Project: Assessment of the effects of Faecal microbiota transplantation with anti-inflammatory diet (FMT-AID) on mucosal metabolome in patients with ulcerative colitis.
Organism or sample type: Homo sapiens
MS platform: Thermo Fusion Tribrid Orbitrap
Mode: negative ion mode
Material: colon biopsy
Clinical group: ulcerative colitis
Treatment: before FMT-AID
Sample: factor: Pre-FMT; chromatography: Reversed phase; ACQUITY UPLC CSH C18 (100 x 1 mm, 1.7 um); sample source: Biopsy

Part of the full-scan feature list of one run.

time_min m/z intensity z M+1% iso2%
7.42 506.1895 5.3e4 1 22 -
7.42 783.3904 3.6e4 1 42 -
7.42 856.8782 2.0e4 - - -
7.42 203.0925 1.9e4 - - -
7.42 337.0931 1.7e4 - - -
7.42 415.2202 8.4e3 - - -
7.42 217.1082 8.3e3 - - -
7.42 330.9209 7.1e3 - - -
7.45 436.1728 6.1e4 1 23 -
7.45 321.0951 5.1e4 - - -
7.45 392.1652 5.1e4 - - -
7.45 659.3627 3.9e4 - - -
7.45 563.1409 3.9e4 - - -
7.45 445.2128 2.7e4 - - -
7.45 558.2603 2.3e4 - - -
7.45 854.4278 1.6e4 - - -
7.48 172.0979 5.4e4 - - -
7.48 91.0130 4.6e4 - - -
7.48 440.2518 2.2e4 - - -
7.48 383.2302 1.8e4 - - -
7.48 248.1043 1.2e4 - - -
7.48 537.1843 8.9e3 - - -
7.48 463.2200 7.7e3 - - -
7.48 223.0460 6.1e3 - - -
7.51 186.1135 1.1e5 - - -
7.51 227.1290 7.5e4 - - -
7.51 192.0666 2.9e4 - - -
7.51 472.2781 1.9e4 - - -
7.51 413.2772 1.8e4 - - -
7.51 545.2942 1.4e4 - - -
7.51 487.2564 1.2e4 - - -
7.51 346.0870 1.0e4 - - -
7.51 375.8781 7.5e3 - - -
7.51 260.9023 7.3e3 - - -
7.54 473.2255 1.1e5 1 24 -
7.54 275.1039 8.3e4 1 16 -
7.54 340.2244 3.6e4 - - -
7.54 300.1931 3.2e4 - - -
7.54 614.3201 1.8e4 - - -
7.54 199.0070 1.7e4 - - -
7.54 372.1778 1.6e4 - - -
7.54 458.2623 1.3e4 - - -
7.54 228.1242 1.1e4 - - -
7.54 240.0338 8.6e3 - - -
7.54 413.2407 8.1e3 - - -
7.54 306.9193 8.0e3 - - -
7.54 302.0308 7.7e3 - - -
7.54 326.9036 6.7e3 - - -
7.54 286.9699 6.4e3 - - -
7.57 514.2996 1.2e5 1 22 -
7.57 525.2359 4.4e4 1 33 -
7.57 319.0956 4.3e4 - - -
7.57 605.3310 2.7e4 - - -
7.57 492.2103 2.5e4 - - -
7.57 314.1149 2.0e4 - - -
7.57 454.2674 1.1e4 - - -
7.57 130.0589 1.1e4 - - -
7.57 222.9503 9.7e3 - - -
7.57 218.9635 6.9e3 - - -
7.60 314.2088 4.4e4 - - -
7.60 91.0128 4.1e4 - - -
7.60 209.0456 3.7e4 - - -
7.60 233.0432 3.6e4 - - -
7.60 247.1188 3.3e4 - - -
7.60 577.2555 1.8e4 2 66 -
7.60 325.5378 1.2e4 - - -
7.60 429.1420 9.9e3 - - -
7.60 470.2623 9.2e3 - - -
7.60 232.9319 6.6e3 - - -
7.63 545.2731 3.2e4 - - -
7.63 181.9917 2.2e4 - - -
7.63 147.0450 2.1e4 - - -
7.63 112.9990 1.9e4 - - -
7.63 275.1138 1.1e4 - - -
7.63 832.3591 1.0e4 - - -
7.63 292.4624 9.2e3 - - -
7.63 119.0501 6.5e3 - - -
7.63 172.0615 6.0e3 - - -
7.66 330.2036 6.2e4 1 15 -
7.66 616.3317 2.6e4 1 32 -
7.66 357.2146 2.6e4 - - -
7.66 261.1345 1.4e4 - - -
7.66 224.0202 1.0e4 - - -
7.66 272.0542 9.7e3 - - -
7.66 100.9258 6.0e3 - - -
7.66 207.9677 5.8e3 - - -
7.69 781.3475 1.0e5 2 70 -
7.69 283.1189 6.1e4 - - -
7.69 208.0616 3.9e4 - - -
7.69 371.2302 3.5e4 - - -
7.69 431.2301 2.6e4 - - -
7.69 405.2147 9.9e3 - - -
7.69 544.2031 8.6e3 - - -
7.69 320.0625 7.1e3 - - -
7.72 348.1930 1.1e5 1 24 -
7.72 671.3320 1.0e5 2 56 -
7.72 392.1830 8.1e4 - - -
7.72 358.1986 6.7e4 1 20 -
7.72 206.0823 3.5e4 - - -
7.72 194.9059 2.8e4 - - -
7.72 182.9886 2.0e4 - - -
7.72 538.2882 1.3e4 - - -
7.75 157.0505 5.4e4 - - -
7.75 674.3527 5.0e4 - - -
7.75 710.3525 3.9e4 1 52 -
7.75 391.1989 1.9e4 - - -
7.75 315.0698 1.5e4 - - -
7.75 247.0225 1.5e4 - - -
7.75 139.0763 9.8e3 - - -
7.75 169.0506 7.8e3 - - -
7.75 213.1133 7.6e3 - - -
7.78 372.2142 8.5e4 1 17 -
7.78 338.1723 7.2e4 1 14 -
7.78 342.2400 4.7e4 - - -
7.78 144.0454 4.7e4 - - -
7.78 406.1985 3.5e4 - - -
7.78 777.8826 3.0e4 - - -
7.78 344.2193 1.9e4 - - -
7.78 378.2037 1.6e4 - - -
7.78 544.2782 1.2e4 - - -
7.78 438.9791 1.1e4 - - -
7.78 228.9941 9.7e3 - - -
7.78 184.0979 9.1e3 - - -
7.78 245.0933 7.6e3 - - -
7.81 702.3321 4.8e4 - - -
7.81 735.3169 2.6e4 - - -
7.81 164.0352 2.4e4 - - -
7.81 195.0643 2.3e4 - - -
7.81 415.2203 1.5e4 - - -
7.81 159.0298 1.1e4 - - -
7.81 267.0723 8.7e3 - - -
7.81 305.0182 7.1e3 - - -
7.84 270.0960 5.2e4 - - -
7.84 91.0053 4.9e4 - - -
7.84 138.0195 3.8e4 - - -
7.84 528.7109 3.7e4 2 45 -
7.84 625.3208 3.4e4 - - -
7.84 622.7527 2.3e4 - - -
7.84 189.0768 2.1e4 - - -
7.84 217.1082 2.0e4 - - -
7.84 427.2565 2.0e4 - - -
7.84 652.8528 1.4e4 - - -
7.84 196.0252 1.0e4 - - -
7.84 347.1349 7.9e3 - - -
7.87 663.3363 3.0e4 - - -
7.87 895.5267 2.9e4 - - -
7.87 387.2251 2.7e4 - - -
7.87 441.2356 2.5e4 - - -
7.87 397.2459 2.1e4 - - -
7.87 334.1873 2.1e4 - - -
7.87 157.0869 1.6e4 - - -
7.87 89.0254 1.5e4 - - -
7.87 132.0487 1.0e4 - - -
7.87 374.2098 9.0e3 - - -
7.87 245.1032 8.5e3 - - -
7.87 85.0293 8.4e3 - - -
7.87 181.0141 8.2e3 - - -
7.87 132.9483 6.5e3 - - -
7.90 755.8696 6.9e4 2 80 -
7.90 442.2673 3.5e4 - - -
7.90 340.1879 3.0e4 - - -
7.90 479.2645 2.8e4 - - -
7.90 241.1083 2.3e4 - - -
7.90 334.1776 1.7e4 - - -
7.90 757.3742 1.1e4 - - -
7.90 203.1289 6.2e3 - - -
7.90 102.9486 6.1e3 - - -
7.90 306.0768 5.5e3 - - -
7.92 411.2615 2.5e4 - - -
7.92 254.9391 1.5e4 - - -
7.92 349.9068 1.3e4 - - -
7.92 488.2515 1.3e4 - - -
7.92 376.2244 1.2e4 - - -
7.92 454.2675 1.1e4 - - -
7.92 299.2594 6.7e3 - - -
7.92 255.1352 6.5e3 - - -
7.92 286.9699 6.4e3 - - -
7.95 722.3296 9.8e4 2 70 -
7.95 671.3450 2.9e4 - - -
7.95 557.3307 1.8e4 - - -
7.95 783.3900 1.6e4 - - -
7.95 413.2771 1.6e4 - - -
7.95 136.8916 1.4e4 - - -
7.95 374.1758 1.0e4 - - -
7.95 132.0123 6.8e3 - - -
7.98 392.1829 2.3e4 - - -
7.98 429.2721 1.2e4 - - -
7.98 597.3044 1.1e4 - - -
7.98 145.9416 6.9e3 - - -
7.98 330.8993 5.4e3 - - -
8.01 502.2521 7.9e4 1 22 -
8.01 515.2837 5.7e4 - - -
8.01 90.9939 4.4e4 - - -
8.01 304.0804 2.7e4 - - -
8.01 413.2085 2.4e4 - - -
8.01 439.2928 2.0e4 - - -
8.01 239.0538 1.8e4 - - -
8.01 180.0158 1.3e4 - - -
8.04 617.3308 5.0e4 - - -
8.04 127.0763 4.7e4 - - -
